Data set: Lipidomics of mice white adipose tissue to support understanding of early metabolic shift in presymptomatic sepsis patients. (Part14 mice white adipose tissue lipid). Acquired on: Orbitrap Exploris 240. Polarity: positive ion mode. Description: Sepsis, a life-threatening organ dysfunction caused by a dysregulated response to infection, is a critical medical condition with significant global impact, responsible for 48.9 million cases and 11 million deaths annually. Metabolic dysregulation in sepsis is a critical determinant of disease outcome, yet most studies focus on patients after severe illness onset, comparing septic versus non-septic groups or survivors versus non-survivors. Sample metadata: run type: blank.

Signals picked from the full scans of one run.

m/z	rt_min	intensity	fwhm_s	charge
487.353	1.46	6.2e5	5	1
654.332	1.56	1.5e7	4	1
710.395	1.56	7.7e6	4	1
682.363	1.56	4.6e6	4	1
637.305	1.56	4.4e6	4	1
696.380	1.56	1.6e6	4	1
680.348	1.56	5.3e5	4	1
659.287	1.56	4.7e5	4	1
738.426	1.56	3.5e5	4	1
675.262	1.56	2.5e5	4	1
219.174	1.68	2.5e5	11	-
430.389	1.97	3.2e5	5	1
371.101	1.99	5.0e6	5	1
554.176	1.99	4.8e6	5	1
537.149	1.99	1.2e6	5	1
519.139	1.99	4.6e5	5	1
355.070	1.99	4.2e5	5	1
582.207	2.01	8.8e5	5	1
270.316	2.06	8.1e5	5	1
628.195	2.91	7.6e6	5	1
223.064	2.91	8.8e5	7	-
611.167	2.91	3.5e5	5	-
612.167	2.91	2.8e5	5	-
593.158	2.91	2.5e5	5	1
656.226	2.92	7.0e5	5	1
445.120	3.22	9.2e5	5	1
522.204	3.22	6.3e5	5	1
521.118	3.37	1.1e6	5	1
299.062	3.37	4.9e5	8	-
538.145	3.45	1.7e6	9	1
368.425	3.55	3.9e5	91	1
538.145	3.57	1.3e6	4	1
521.118	3.57	1.0e6	4	1
702.214	3.74	1.1e7	4	1
730.246	3.74	6.3e5	4	1
338.342	3.90	3.6e5	5	1
566.176	4.12	2.5e5	9	-
596.223	4.14	9.9e5	5	1
640.195	4.34	2.6e5	6	1
612.164	4.35	3.7e6	9	1
615.162	4.35	6.0e5	9	1
595.137	4.35	5.7e5	7	1
299.062	4.35	3.5e5	9	1
614.162	4.39	1.5e6	9	-
566.176	4.43	2.7e5	5	1
801.552	4.50	3.8e5	5	1
822.481	4.50	3.2e5	4	1
829.583	4.51	2.4e5	5	1
804.265	4.74	4.0e5	5	-
805.266	4.74	3.3e5	5	-
806.264	4.74	3.0e5	4	1
776.232	4.75	7.3e6	5	1
610.403	4.95	2.6e5	5	1
640.195	5.41	8.8e5	6	1
670.242	5.41	8.3e5	7	1
640.195	5.70	2.9e5	5	1
690.179	5.71	2.6e5	10	1
686.182	5.73	2.4e6	10	1
850.251	6.14	4.5e6	7	1
878.283	6.15	3.3e5	6	1
759.588	6.54	9.9e5	6	1
570.547	6.54	4.4e5	6	1
742.562	6.54	2.6e5	7	1
738.647	6.96	3.8e6	9	1
714.214	7.16	6.9e5	7	1
744.261	7.16	6.4e5	9	1
536.165	7.21	1.8e6	7	1
760.200	7.56	7.7e5	17	1
924.270	8.04	3.1e6	9	1
753.613	8.12	2.8e7	10	1
202.078	8.12	7.4e5	14	-
775.596	8.13	7.7e5	9	1
752.607	8.14	1.8e6	10	-
711.566	8.76	2.7e5	9	1
282.905	9.06	2.4e5	755	-
490.426	9.18	8.5e5	8	1
473.399	9.18	4.5e5	9	1
546.488	9.20	8.7e5	9	1
518.457	9.20	4.7e5	9	1
532.473	9.20	2.9e5	8	1
818.279	9.51	4.2e5	13	1
610.184	9.54	1.5e6	10	1
834.219	10.18	2.8e5	24	-
835.220	10.20	2.5e5	22	-
999.290	10.47	1.8e6	13	1
998.289	10.51	1.8e6	13	-
709.515	10.51	5.1e5	61	-
685.436	10.51	3.4e5	59	-
1003.287	10.51	2.7e5	13	1
736.543	10.52	5.3e6	68	1
722.528	10.52	6.2e5	67	-
663.454	10.55	1.3e6	67	1
764.574	10.56	2.6e5	66	-
723.532	10.57	3.0e5	69	-
680.480	10.58	9.2e5	65	1
708.512	10.59	9.5e5	71	-
684.203	12.25	6.7e5	13	1
892.298	12.52	2.6e5	17	1
910.237	13.15	2.6e5	7	-
745.548	13.17	5.3e5	11	-
908.238	13.17	4.0e5	7	-
468.390	13.17	3.7e5	24	-
512.416	13.17	3.3e5	22	-
1082.051	13.17	3.2e5	5	-
361.366	13.17	2.9e5	15	-
801.963	13.17	2.5e5	5	-
1053.280	13.17	2.4e5	5	-
556.442	13.17	2.4e5	17	-
775.067	13.17	2.4e5	8	-
884.647	13.17	2.4e5	6	-
721.536	13.17	2.4e5	7	-
1072.308	13.18	5.3e6	5	1
765.573	13.18	4.5e5	14	-
1128.373	13.18	4.5e5	5	1
842.617	13.18	4.3e5	7	-
1100.339	13.18	3.0e5	4	1
844.619	13.18	2.9e5	5	-
772.443	13.18	2.7e5	3	-
914.677	13.18	2.7e5	6	-
777.825	13.18	2.7e5	5	-
736.040	13.18	2.7e5	5	-
614.484	13.18	2.4e5	14	-
818.598	13.19	4.5e5	7	-
778.579	13.19	4.1e5	12	-
1082.302	13.19	3.8e5	7	-
438.379	13.19	3.7e5	28	-
716.524	13.19	3.7e5	7	-
737.215	13.19	3.3e5	9	-
770.817	13.19	3.0e5	6	-
823.101	13.19	2.9e5	5	-
748.545	13.19	2.8e5	7	-
869.248	13.19	2.7e5	5	-
786.743	13.19	2.3e5	6	-
800.208	13.19	2.3e5	7	-
792.583	13.21	6.1e5	9	-
805.593	13.21	6.0e5	11	-
740.549	13.21	5.6e5	4	-
526.431	13.21	4.4e5	21	-
836.618	13.21	4.3e5	8	-
785.328	13.21	4.2e5	8	-
789.246	13.21	3.6e5	5	3
791.584	13.21	3.5e5	7	-
807.592	13.21	3.5e5	10	-
772.694	13.21	3.4e5	5	-
790.956	13.21	3.4e5	5	-
767.190	13.21	3.3e5	9	-
780.073	13.21	3.2e5	8	-
728.537	13.21	3.0e5	5	-
540.447	13.21	2.9e5	20	-
769.731	13.21	2.7e5	4	-
765.315	13.21	2.5e5	7	-
810.597	13.22	7.1e5	10	2
739.552	13.22	5.2e5	64	-
776.573	13.22	5.2e5	12	-
792.459	13.22	5.2e5	11	-
735.542	13.22	4.4e5	9	-
786.955	13.22	4.1e5	7	-
760.059	13.22	4.1e5	6	-
881.258	13.22	3.9e5	7	-
810.969	13.22	3.3e5	5	-
823.850	13.22	3.3e5	5	-
774.320	13.22	3.1e5	5	-
926.271	13.22	3.1e5	9	-
496.421	13.22	2.8e5	22	-
766.133	13.22	2.6e5	4	-
791.746	13.22	2.5e5	5	-
765.437	13.22	2.5e5	6	-
1082.553	13.22	2.4e5	8	-
799.591	13.23	6.3e5	13	-
781.577	13.23	5.7e5	13	2
794.335	13.23	5.4e5	7	-
768.566	13.23	5.0e5	11	2
819.852	13.23	4.8e5	6	-
816.599	13.23	4.4e5	12	-
758.058	13.23	4.4e5	7	2
838.615	13.23	4.3e5	7	-
781.700	13.23	4.2e5	6	-
763.313	13.23	3.9e5	3	-
720.538	13.23	3.6e5	8	3
760.227	13.23	3.5e5	10	-
1096.562	13.23	3.3e5	8	2
1111.074	13.23	3.1e5	3	2
963.703	13.23	3.0e5	3	-
818.274	13.23	2.9e5	11	-
813.097	13.23	2.8e5	7	-
873.639	13.23	2.5e5	4	-
817.276	13.23	2.3e5	8	-
748.553	13.24	6.7e5	8	1
832.610	13.24	6.2e5	10	-
794.584	13.24	5.7e5	12	-
807.094	13.24	5.1e5	7	-
812.847	13.24	5.1e5	5	-
1111.322	13.24	4.5e5	9	-
820.603	13.24	4.3e5	7	-
482.405	13.24	4.2e5	19	-
725.870	13.24	4.1e5	4	-
776.195	13.24	4.1e5	8	-
806.968	13.24	3.9e5	6	-
847.121	13.24	3.8e5	9	2
752.559	13.24	3.8e5	15	2
